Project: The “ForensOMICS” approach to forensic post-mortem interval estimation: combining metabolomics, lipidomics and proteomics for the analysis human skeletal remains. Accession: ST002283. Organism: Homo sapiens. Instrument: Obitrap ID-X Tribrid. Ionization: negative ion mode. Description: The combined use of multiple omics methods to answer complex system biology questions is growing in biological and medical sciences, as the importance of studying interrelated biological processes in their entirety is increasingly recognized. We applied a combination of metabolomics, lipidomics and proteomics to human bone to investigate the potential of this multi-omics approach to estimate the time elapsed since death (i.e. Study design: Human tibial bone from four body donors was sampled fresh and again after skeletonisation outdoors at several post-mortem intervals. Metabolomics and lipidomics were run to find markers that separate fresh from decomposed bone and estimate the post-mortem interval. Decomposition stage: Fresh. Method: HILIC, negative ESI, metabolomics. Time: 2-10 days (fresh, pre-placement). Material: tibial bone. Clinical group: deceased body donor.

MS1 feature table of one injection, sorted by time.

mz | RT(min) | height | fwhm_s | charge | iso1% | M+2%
664.432 | 1.80 | 4.8e4 | 7 | - | - | -
358.196 | 1.80 | 4.8e4 | 7 | - | - | -
633.387 | 1.80 | 4.7e4 | 5 | - | - | -
429.269 | 1.80 | 4.7e4 | 8 | - | - | -
393.212 | 1.80 | 3.8e4 | 4 | - | - | -
526.288 | 1.80 | 3.8e4 | 5 | - | - | -
513.016 | 1.81 | 2.1e5 | 8 | 1 | 23 | -
588.895 | 1.81 | 1.9e5 | 9 | - | - | -
651.103 | 1.81 | 1.5e5 | 6 | - | - | -
415.254 | 1.81 | 1.5e5 | 9 | - | - | -
433.125 | 1.81 | 1.4e5 | 7 | 1 | 22 | -
552.309 | 1.81 | 1.3e5 | 9 | - | - | -
369.249 | 1.81 | 1.0e5 | 9 | - | - | -
719.090 | 1.81 | 1.0e5 | 5 | - | - | -
444.281 | 1.81 | 9.9e4 | 9 | - | - | -
501.113 | 1.81 | 9.9e4 | 7 | - | - | -
569.100 | 1.81 | 9.4e4 | 5 | - | - | -
447.258 | 1.81 | 8.9e4 | 9 | - | - | -
472.312 | 1.81 | 7.8e4 | 8 | - | - | -
377.159 | 1.81 | 6.7e4 | 5 | - | - | -
398.275 | 1.81 | 6.5e4 | 8 | - | - | -
740.843 | 1.81 | 5.7e4 | 8 | - | - | -
787.077 | 1.81 | 5.2e4 | 6 | - | - | -
735.064 | 1.81 | 5.2e4 | 7 | - | - | -
540.307 | 1.81 | 5.2e4 | 7 | - | - | -
411.257 | 1.81 | 5.1e4 | 9 | - | - | -
609.456 | 1.81 | 4.7e4 | 8 | - | - | -
721.450 | 1.81 | 4.4e4 | 8 | - | - | -
453.231 | 1.81 | 4.4e4 | 7 | - | - | -
631.308 | 1.81 | 3.9e4 | 5 | - | - | -
401.120 | 1.82 | 1.7e5 | 7 | - | - | -
489.212 | 1.82 | 1.3e5 | 5 | - | - | -
643.440 | 1.82 | 1.2e5 | 8 | - | - | -
463.325 | 1.82 | 1.1e5 | 13 | - | - | -
596.335 | 1.82 | 9.0e4 | 11 | - | - | -
354.202 | 1.82 | 8.7e4 | 8 | - | - | -
599.089 | 1.82 | 8.7e4 | 7 | - | - | -
625.361 | 1.82 | 8.4e4 | 7 | - | - | -
498.291 | 1.82 | 7.9e4 | 5 | - | - | -
537.095 | 1.82 | 7.4e4 | 7 | - | - | -
537.339 | 1.82 | 7.3e4 | 10 | - | - | -
695.437 | 1.82 | 6.6e4 | 7 | - | - | -
597.420 | 1.82 | 6.5e4 | 7 | - | - | -
457.264 | 1.82 | 6.4e4 | 7 | - | - | -
607.406 | 1.82 | 5.8e4 | 7 | - | - | -
548.334 | 1.82 | 5.8e4 | 11 | - | - | -
757.526 | 1.82 | 5.6e4 | 7 | - | - | -
582.358 | 1.82 | 4.8e4 | 5 | - | - | -
553.069 | 1.82 | 4.6e4 | 3 | - | - | -
855.063 | 1.82 | 4.5e4 | 5 | - | - | -
441.269 | 1.82 | 4.4e4 | 5 | - | - | -
713.311 | 1.82 | 4.4e4 | 4 | - | - | -
455.285 | 1.82 | 4.4e4 | 7 | - | - | -
600.373 | 1.82 | 4.2e4 | 4 | - | - | -
481.144 | 1.82 | 4.1e4 | 8 | - | - | -
605.393 | 1.82 | 4.1e4 | 6 | - | - | -
557.199 | 1.82 | 3.9e4 | 2 | - | - | -
591.376 | 1.82 | 3.8e4 | 6 | - | - | -
688.391 | 1.82 | 3.8e4 | 8 | - | - | -
536.882 | 1.83 | 1.7e5 | 8 | - | - | -
623.342 | 1.83 | 1.5e5 | 4 | - | - | -
604.869 | 1.83 | 1.4e5 | 9 | - | - | -
672.856 | 1.83 | 8.7e4 | 8 | - | - | -
610.352 | 1.83 | 8.6e4 | 7 | - | - | -
568.340 | 1.83 | 8.5e4 | 5 | - | - | -
659.339 | 1.83 | 8.5e4 | 6 | - | - | -
554.324 | 1.83 | 6.5e4 | 7 | - | - | -
667.408 | 1.83 | 5.7e4 | 8 | - | - | -
425.237 | 1.83 | 5.1e4 | 7 | - | - | -
425.274 | 1.83 | 4.8e4 | 5 | - | - | -
473.237 | 1.83 | 4.4e4 | 6 | - | - | -
397.280 | 1.83 | 4.4e4 | 6 | - | - | -
481.278 | 1.83 | 4.3e4 | 4 | - | - | -
470.296 | 1.83 | 4.3e4 | 7 | - | - | -
518.324 | 1.83 | 4.0e4 | 5 | - | - | -
710.415 | 1.83 | 4.0e4 | 5 | - | - | -
560.333 | 1.83 | 3.8e4 | 3 | - | - | -
499.237 | 1.84 | 2.1e5 | 9 | - | - | -
549.199 | 1.84 | 1.8e5 | 9 | - | - | -
395.128 | 1.84 | 1.5e5 | 6 | 1 | 30 | -
440.995 | 1.84 | 1.4e5 | 6 | - | - | -
463.115 | 1.84 | 1.3e5 | 5 | - | - | -
637.358 | 1.84 | 1.3e5 | 7 | - | - | -
397.243 | 1.84 | 1.3e5 | 11 | - | - | -
565.331 | 1.84 | 1.0e5 | 9 | - | - | -
385.243 | 1.84 | 9.7e4 | 8 | - | - | -
443.285 | 1.84 | 9.5e4 | 7 | - | - | -
500.307 | 1.84 | 8.2e4 | 8 | - | - | -
645.324 | 1.84 | 6.9e4 | 6 | - | - | -
681.422 | 1.84 | 6.5e4 | 7 | 1 | 60 | -
710.451 | 1.84 | 6.5e4 | 9 | - | - | -
689.321 | 1.84 | 6.2e4 | 8 | - | - | -
484.868 | 1.84 | 6.0e4 | 8 | - | - | -
583.345 | 1.84 | 5.8e4 | 11 | - | - | -
599.304 | 1.84 | 5.6e4 | 6 | - | - | -
576.366 | 1.84 | 5.6e4 | 5 | - | - | -
696.437 | 1.84 | 5.3e4 | 5 | - | - | -
653.426 | 1.84 | 5.2e4 | 5 | - | - | -
362.168 | 1.84 | 5.1e4 | 9 | - | - | -
653.393 | 1.84 | 4.9e4 | 6 | - | - | -
592.340 | 1.84 | 4.8e4 | 5 | - | - | -
381.112 | 1.84 | 4.8e4 | 5 | - | - | -
356.217 | 1.84 | 4.7e4 | 4 | - | - | -
368.217 | 1.84 | 4.3e4 | 10 | - | - | -
405.225 | 1.84 | 3.9e4 | 8 | - | - | -
468.894 | 1.85 | 2.1e5 | 8 | - | - | -
539.356 | 1.85 | 1.6e5 | 12 | 1 | 29 | -
400.907 | 1.85 | 1.6e5 | 8 | - | - | -
649.379 | 1.85 | 1.1e5 | 9 | - | - | -
387.259 | 1.85 | 9.2e4 | 7 | - | - | -
427.254 | 1.85 | 9.2e4 | 9 | - | - | -
566.325 | 1.85 | 7.1e4 | 9 | - | - | -
413.157 | 1.85 | 6.4e4 | 6 | - | - | -
422.280 | 1.85 | 5.9e4 | 13 | - | - | -
377.139 | 1.85 | 4.8e4 | 8 | - | - | -
559.022 | 1.85 | 4.7e4 | 6 | - | - | -
582.318 | 1.85 | 4.5e4 | 7 | - | - | -
801.092 | 1.85 | 4.4e4 | 8 | - | - | -
644.444 | 1.85 | 4.2e4 | 7 | - | - | -
451.228 | 1.85 | 4.2e4 | 6 | - | - | -
457.301 | 1.85 | 4.0e4 | 5 | - | - | -
413.275 | 1.85 | 4.0e4 | 6 | - | - | -
435.201 | 1.85 | 3.8e4 | 6 | - | - | -
416.881 | 1.85 | 3.8e4 | 5 | - | - | -
431.200 | 1.86 | 1.1e5 | 8 | 1 | 37 | -
531.102 | 1.86 | 1.1e5 | 6 | - | - | -
462.160 | 1.86 | 9.8e4 | 10 | - | - | -
499.187 | 1.86 | 7.6e4 | 5 | - | - | -
429.247 | 1.86 | 7.0e4 | 12 | - | - | -
373.043 | 1.86 | 6.9e4 | 7 | - | - | -
578.380 | 1.86 | 5.4e4 | 4 | - | - | -
651.411 | 1.86 | 5.0e4 | 6 | - | - | -
415.290 | 1.86 | 4.9e4 | 8 | - | - | -
580.322 | 1.86 | 4.6e4 | 11 | - | - | -
679.407 | 1.86 | 4.4e4 | 6 | - | - | -
411.200 | 1.86 | 4.0e4 | 8 | - | - | -
594.360 | 1.87 | 6.7e4 | 12 | - | - | -
639.374 | 1.87 | 5.7e4 | 8 | - | - | -
620.842 | 1.87 | 5.2e4 | 7 | - | - | -
611.380 | 1.87 | 4.7e4 | 8 | - | - | -
535.363 | 1.87 | 4.7e4 | 8 | - | - | -
688.829 | 1.87 | 4.6e4 | 7 | - | - | -
608.336 | 1.87 | 4.5e4 | 5 | - | - | -
493.316 | 1.87 | 4.2e4 | 9 | - | - | -
551.196 | 1.88 | 9.9e4 | 9 | - | - | -
487.001 | 1.88 | 8.8e4 | 8 | - | - | -
383.240 | 1.88 | 7.4e4 | 9 | - | - | -
398.227 | 1.88 | 6.2e4 | 8 | - | - | -
709.451 | 1.88 | 5.9e4 | 14 | - | - | -
363.233 | 1.88 | 4.9e4 | 7 | - | - | -
550.202 | 1.88 | 4.5e4 | 5 | - | - | -
603.374 | 1.88 | 4.0e4 | 8 | - | - | -
613.390 | 1.88 | 3.8e4 | 4 | - | - | -
441.250 | 1.89 | 1.7e5 | 9 | - | - | -
497.139 | 1.89 | 6.1e4 | 8 | - | - | -
361.198 | 1.89 | 6.1e4 | 5 | - | - | -
477.131 | 1.90 | 1.1e5 | 9 | - | - | -
733.105 | 1.90 | 7.8e4 | 9 | - | - | -
363.252 | 1.90 | 7.2e4 | 12 | - | - | -
552.856 | 1.90 | 6.7e4 | 7 | - | - | -
387.214 | 1.90 | 6.4e4 | 21 | - | - | -
817.066 | 1.90 | 5.2e4 | 5 | - | - | -
360.188 | 1.90 | 3.7e4 | 8 | - | - | -
409.144 | 1.91 | 1.6e5 | 9 | - | - | -
545.118 | 1.91 | 1.1e5 | 9 | - | - | -
429.152 | 1.91 | 9.4e4 | 9 | - | - | -
681.092 | 1.91 | 6.7e4 | 8 | - | - | -
729.495 | 1.91 | 6.4e4 | 5 | - | - | -
364.217 | 1.91 | 5.3e4 | 10 | - | - | -
455.140 | 1.91 | 4.1e4 | 4 | - | - | -
417.217 | 1.91 | 3.9e4 | 3 | - | - | -
665.118 | 1.92 | 1.3e5 | 9 | 1 | 35 | -
771.542 | 1.92 | 7.7e4 | 8 | 1 | 69 | -
613.105 | 1.92 | 7.7e4 | 8 | - | - | -
624.318 | 1.92 | 7.4e4 | 6 | 1 | 47 | -
749.079 | 1.92 | 4.1e4 | 7 | - | - | -
597.131 | 1.93 | 1.6e5 | 10 | 1 | 32 | -
395.242 | 1.93 | 1.3e5 | 5 | 1 | 32 | -
359.185 | 1.93 | 1.2e5 | 9 | - | - | -
485.276 | 1.93 | 8.8e4 | 12 | - | - | -
673.355 | 1.93 | 8.5e4 | 6 | 1 | 51 | -
619.368 | 1.93 | 7.2e4 | 6 | 1 | 47 | -
573.327 | 1.93 | 4.7e4 | 4 | - | - | -
491.321 | 1.93 | 4.7e4 | 7 | - | - | -
641.348 | 1.93 | 4.7e4 | 2 | - | - | -
447.062 | 1.93 | 4.4e4 | 9 | - | - | -
741.342 | 1.93 | 4.2e4 | 5 | - | - | -
367.214 | 1.94 | 1.6e5 | 5 | - | - | -
651.373 | 1.94 | 1.5e5 | 5 | 1 | 51 | -
445.294 | 1.94 | 7.4e4 | 8 | 1 | 25 | -
410.160 | 1.94 | 5.1e4 | 5 | - | - | -
445.130 | 1.94 | 3.9e4 | 8 | - | - | -
591.460 | 1.94 | 3.9e4 | 13 | - | - | -
625.451 | 1.95 | 6.7e4 | 5 | - | - | -
411.240 | 1.96 | 1.6e5 | 6 | - | - | -
665.389 | 1.96 | 1.5e5 | 4 | 1 | 39 | -
371.064 | 1.96 | 1.3e5 | 5 | 1 | 21 | 17
389.252 | 1.96 | 1.1e5 | 7 | 1 | 26 | -
455.266 | 1.96 | 1.1e5 | 7 | - | - | -
623.472 | 1.96 | 7.6e4 | 6 | 1 | 56 | -
510.233 | 1.96 | 6.4e4 | 7 | - | - | -
631.404 | 1.96 | 4.6e4 | 9 | - | - | -
645.418 | 1.96 | 4.6e4 | 9 | 1 | 57 | -
507.270 | 1.96 | 4.1e4 | 5 | - | - | -
737.558 | 1.96 | 4.1e4 | 7 | - | - | -
625.483 | 1.96 | 3.9e4 | 6 | - | - | -
687.370 | 1.97 | 9.4e4 | 5 | - | - | -
627.121 | 1.97 | 5.9e4 | 7 | - | - | -
747.122 | 1.97 | 4.7e4 | 8 | - | - | -
604.350 | 1.97 | 3.8e4 | 10 | - | - | -
755.357 | 1.97 | 3.8e4 | 5 | - | - | -
677.409 | 1.97 | 3.7e4 | 6 | - | - | -
435.294 | 1.98 | 6.9e4 | 6 | - | - | -
733.553 | 1.98 | 4.2e4 | 5 | 1 | 70 | -
743.512 | 1.99 | 4.2e4 | 6 | - | - | -
412.243 | 1.99 | 3.9e4 | 6 | - | - | -
695.108 | 1.99 | 3.7e4 | 6 | - | - | -
543.160 | 2.00 | 2.0e5 | 8 | 1 | 28 | -
439.352 | 2.00 | 1.7e5 | 6 | 1 | 32 | -
679.404 | 2.00 | 1.4e5 | 5 | 1 | 52 | -
637.487 | 2.00 | 1.2e5 | 9 | 1 | 40 | -
785.558 | 2.00 | 1.0e5 | 6 | 1 | 58 | 31
701.386 | 2.00 | 9.8e4 | 5 | 1 | 41 | -
553.329 | 2.00 | 8.1e4 | 7 | 1 | 57 | -
679.134 | 2.00 | 7.6e4 | 8 | 1 | 37 | -
433.216 | 2.00 | 7.4e4 | 13 | - | - | -
423.159 | 2.00 | 7.3e4 | 6 | - | - | -
751.573 | 2.00 | 6.4e4 | 7 | 1 | 42 | -
499.292 | 2.00 | 6.3e4 | 6 | - | - | -
456.342 | 2.00 | 5.5e4 | 5 | - | - | -
543.318 | 2.00 | 4.8e4 | 8 | - | - | -
469.155 | 2.00 | 4.4e4 | 7 | - | - | -
605.130 | 2.00 | 4.3e4 | 5 | - | - | -
437.165 | 2.00 | 4.3e4 | 7 | - | - | -
635.432 | 2.00 | 4.3e4 | 5 | - | - | -
709.526 | 2.00 | 3.8e4 | 9 | - | - | -
395.151 | 2.00 | 3.7e4 | 12 | - | - | -
417.208 | 2.01 | 1.5e5 | 6 | 1 | 41 | -
452.276 | 2.01 | 1.3e5 | 6 | - | - | -
611.147 | 2.01 | 1.3e5 | 6 | 1 | 32 | -
524.248 | 2.01 | 1.3e5 | 6 | 1 | 28 | -
582.338 | 2.01 | 9.6e4 | 8 | - | - | -
491.146 | 2.01 | 6.0e4 | 6 | - | - | -
355.283 | 2.01 | 5.9e4 | 12 | - | - | -
485.067 | 2.01 | 5.0e4 | 4 | - | - | -
769.373 | 2.01 | 3.9e4 | 5 | - | - | -
373.201 | 2.02 | 1.0e5 | 10 | - | - | -
527.356 | 2.02 | 8.0e4 | 18 | 1 | 51 | -
638.334 | 2.02 | 7.7e4 | 6 | 1 | 45 | 22
559.133 | 2.02 | 7.5e4 | 6 | - | - | -
459.147 | 2.02 | 6.6e4 | 5 | - | - | -
405.239 | 2.02 | 6.1e4 | 12 | - | - | -
709.468 | 2.02 | 6.0e4 | 3 | - | - | -
701.480 | 2.02 | 5.9e4 | 14 | - | - | -
537.143 | 2.02 | 4.1e4 | 6 | - | - | -
397.156 | 2.02 | 3.8e4 | 5 | - | - | -
527.135 | 2.02 | 3.7e4 | 4 | - | - | -
355.187 | 2.03 | 1.1e5 | 6 | - | - | -
424.175 | 2.03 | 6.0e4 | 7 | 1 | 31 | -
478.292 | 2.04 | 1.2e5 | 5 | 1 | 30 | -
765.586 | 2.04 | 4.4e4 | 10 | - | - | -
453.281 | 2.04 | 3.9e4 | 11 | - | - | -
854.604 | 2.04 | 3.7e4 | 12 | - | - | -
723.465 | 2.05 | 9.0e4 | 14 | - | - | -
446.347 | 2.05 | 7.7e4 | 11 | 1 | 37 | -
699.465 | 2.05 | 6.9e4 | 19 | - | - | -
608.354 | 2.05 | 3.8e4 | 8 | - | - | -
425.256 | 2.06 | 2.0e5 | 5 | 1 | 19 | 17
413.252 | 2.06 | 1.4e5 | 8 | 1 | 31 | -
697.450 | 2.06 | 7.1e4 | 11 | - | - | -
730.327 | 2.06 | 4.0e4 | 28 | - | - | -
469.282 | 2.07 | 1.3e5 | 5 | 1 | 21 | -
627.500 | 2.07 | 1.2e5 | 16 | 1 | 51 | -
480.274 | 2.07 | 1.0e5 | 7 | - | - | -
749.481 | 2.07 | 6.5e4 | 7 | - | - | -
741.476 | 2.07 | 6.1e4 | 19 | - | - | -
597.303 | 2.07 | 5.0e4 | 7 | - | - | -
557.333 | 2.07 | 4.9e4 | 7 | - | - | -
524.997 | 2.07 | 4.9e4 | 5 | - | - | -
631.999 | 2.07 | 4.9e4 | 4 | - | - | -
601.484 | 2.07 | 4.8e4 | 8 | 1 | 49 | -
593.476 | 2.07 | 4.5e4 | 9 | - | - | -
738.484 | 2.07 | 3.8e4 | 13 | - | - | -
463.341 | 2.08 | 9.9e4 | 6 | 1 | 42 | -
651.502 | 2.08 | 8.8e4 | 10 | 1 | 58 | -
596.998 | 2.08 | 8.3e4 | 5 | - | - | -
805.552 | 2.08 | 6.8e4 | 5 | 1 | 55 | -
596.379 | 2.08 | 6.8e4 | 15 | - | - | -
543.351 | 2.08 | 5.2e4 | 11 | - | - | -
483.271 | 2.08 | 5.1e4 | 5 | - | - | -
366.233 | 2.08 | 4.0e4 | 18 | - | - | -
683.431 | 2.08 | 3.9e4 | 7 | - | - | -
389.196 | 2.09 | 1.5e5 | 5 | 1 | 17 | -
506.287 | 2.09 | 1.3e5 | 5 | 1 | 26 | -
441.283 | 2.09 | 1.1e5 | 8 | 1 | 30 | -
525.171 | 2.09 | 5.0e4 | 4 | - | - | -
494.287 | 2.09 | 4.6e4 | 7 | - | - | -
699.539 | 2.09 | 4.6e4 | 9 | 1 | 65 | -
658.330 | 2.09 | 3.8e4 | 6 | - | - | -
431.314 | 2.10 | 8.1e4 | 7 | 1 | 27 | -
653.483 | 2.10 | 5.4e4 | 5 | - | - | -
456.276 | 2.10 | 4.3e4 | 9 | - | - | -
457.183 | 2.10 | 4.1e4 | 6 | - | - | -
482.292 | 2.11 | 9.6e4 | 8 | - | - | -
741.586 | 2.11 | 6.5e4 | 17 | - | - | -
509.286 | 2.11 | 5.9e4 | 5 | - | - | -
712.469 | 2.11 | 5.8e4 | 17 | - | - | -
603.500 | 2.11 | 5.8e4 | 8 | 1 | 51 | -
579.008 | 2.11 | 4.1e4 | 6 | - | - | -
1066.993 | 2.11 | 3.8e4 | 8 | - | - | -
407.255 | 2.12 | 9.8e4 | 7 | 1 | 26 | -
642.003 | 2.12 | 7.9e4 | 5 | - | - | -
520.302 | 2.12 | 5.1e4 | 5 | - | - | -
737.481 | 2.13 | 7.8e4 | 14 | - | - | -
439.304 | 2.13 | 7.1e4 | 7 | 1 | 29 | -
467.299 | 2.13 | 6.7e4 | 8 | 1 | 37 | -
653.424 | 2.13 | 5.6e4 | 8 | 1 | 37 | -
664.417 | 2.13 | 1.0e5 | 7 | 1 | 61 | 15
713.478 | 2.13 | 7.2e4 | 21 | - | - | -
360.310 | 2.13 | 6.5e4 | 5 | - | - | -
701.554 | 2.13 | 5.9e4 | 11 | 1 | 53 | -
483.295 | 2.13 | 4.5e4 | 8 | - | - | -
545.367 | 2.13 | 4.4e4 | 6 | - | - | -
553.372 | 2.14 | 1.8e5 | 10 | 1 | 34 | -
629.515 | 2.14 | 1.8e5 | 14 | 1 | 50 | -
430.351 | 2.14 | 1.8e5 | 14 | - | - | -
667.440 | 2.14 | 1.5e5 | 12 | - | - | -
395.261 | 2.14 | 1.1e5 | 9 | 1 | 29 | -
743.601 | 2.14 | 7.6e4 | 15 | 1 | 57 | -
559.382 | 2.14 | 7.3e4 | 8 | 1 | 44 | -
569.366 | 2.14 | 5.4e4 | 12 | - | - | -
415.316 | 2.15 | 1.8e5 | 6 | 1 | 23 | -
579.387 | 2.15 | 1.7e5 | 9 | 1 | 42 | -
681.000 | 2.15 | 1.7e5 | 6 | 1 | 28 | -
616.984 | 2.15 | 8.7e4 | 6 | - | - | -
743.491 | 2.15 | 6.1e4 | 14 | - | - | -
369.263 | 2.15 | 4.7e4 | 8 | - | - | -
662.990 | 2.15 | 4.4e4 | 8 | - | - | -
390.890 | 2.16 | 4.4e4 | 20 | - | - | -
665.006 | 2.17 | 1.1e5 | 5 | 1 | 21 | -
613.393 | 2.17 | 6.2e4 | 12 | - | - | -
742.476 | 2.17 | 4.0e4 | 21 | - | - | -
482.355 | 2.18 | 1.5e5 | 6 | - | - | -
668.443 | 2.18 | 6.5e4 | 16 | - | - | -
416.336 | 2.18 | 3.7e4 | 6 | - | - | -
588.328 | 2.19 | 2.2e5 | 6 | 1 | 30 | -
419.048 | 2.19 | 1.7e5 | 6 | 1 | 39 | 19
529.372 | 2.19 | 1.4e5 | 12 | - | - | -
417.239 | 2.19 | 1.3e5 | 6 | 1 | 25 | -
571.382 | 2.19 | 1.1e5 | 9 | - | - | -
585.398 | 2.19 | 9.5e4 | 9 | - | - | -
685.450 | 2.19 | 5.8e4 | 16 | - | - | -
606.299 | 2.19 | 4.8e4 | 6 | 1 | 55 | -
674.287 | 2.19 | 4.2e4 | 5 | - | - | -
595.383 | 2.19 | 3.8e4 | 8 | - | - | -
500.276 | 2.20 | 2.1e5 | 6 | 1 | 28 | -
751.497 | 2.20 | 1.0e5 | 16 | - | - | -
373.043 | 2.20 | 9.2e4 | 7 | 1 | 40 | -
447.309 | 2.20 | 8.3e4 | 5 | 1 | 38 | -
365.234 | 2.20 | 6.3e4 | 3 | - | - | -
515.356 | 2.20 | 4.9e4 | 11 | - | - | -
744.490 | 2.20 | 4.7e4 | 18 | - | - | -
525.341 | 2.20 | 4.5e4 | 15 | - | - | -
745.506 | 2.20 | 4.4e4 | 15 | - | - | -
393.247 | 2.20 | 4.1e4 | 6 | - | - | -
541.372 | 2.21 | 1.9e5 | 11 | 1 | 35 | -
465.320 | 2.21 | 1.6e5 | 8 | 1 | 34 | -
711.466 | 2.21 | 1.2e5 | 20 | - | - | -
639.408 | 2.21 | 4.4e4 | 11 | - | - | -
394.294 | 2.22 | 2.1e5 | 5 | 1 | 26 | -
729.512 | 2.22 | 1.8e5 | 8 | 1 | 58 | 12
559.344 | 2.22 | 1.1e5 | 28 | - | - | -
715.002 | 2.22 | 8.0e4 | 6 | - | - | -
395.242 | 2.22 | 5.2e4 | 5 | - | - | -
375.164 | 2.22 | 4.0e4 | 4 | - | - | -
727.496 | 2.23 | 1.4e5 | 17 | 1 | 57 | -
632.315 | 2.23 | 9.7e4 | 6 | - | - | -
597.398 | 2.23 | 8.8e4 | 9 | 1 | 40 | -
627.408 | 2.23 | 5.4e4 | 15 | 1 | 56 | -
599.413 | 2.23 | 4.9e4 | 11 | 1 | 56 | -
431.355 | 2.23 | 4.7e4 | 14 | - | - | -
609.471 | 2.23 | 3.8e4 | 12 | - | - | -
567.387 | 2.24 | 1.8e5 | 9 | 1 | 34 | -
429.283 | 2.24 | 1.5e5 | 6 | 1 | 22 | -
411.309 | 2.24 | 1.4e5 | 7 | 1 | 27 | -
476.276 | 2.24 | 1.2e5 | 7 | 1 | 25 | -
357.299 | 2.24 | 1.0e5 | 9 | 1 | 25 | -
730.997 | 2.24 | 5.8e4 | 6 | - | - | -
446.903 | 2.24 | 5.6e4 | 18 | - | - | -
514.891 | 2.24 | 5.3e4 | 21 | - | - | -
721.450 | 2.24 | 4.1e4 | 21 | - | - | -
479.372 | 2.24 | 4.0e4 | 8 | - | - | -
746.506 | 2.24 | 3.9e4 | 10 | - | - | -
409.276 | 2.24 | 3.8e4 | 8 | - | - | -
752.499 | 2.25 | 4.9e4 | 14 | - | - | -
543.387 | 2.26 | 6.9e4 | 6 | - | - | -
409.261 | 2.26 | 3.8e4 | 4 | - | - | -
526.312 | 2.27 | 1.3e5 | 6 | 1 | 30 | -
473.307 | 2.27 | 9.7e4 | 8 | 1 | 35 | -
772.373 | 2.27 | 5.1e4 | 28 | - | - | -
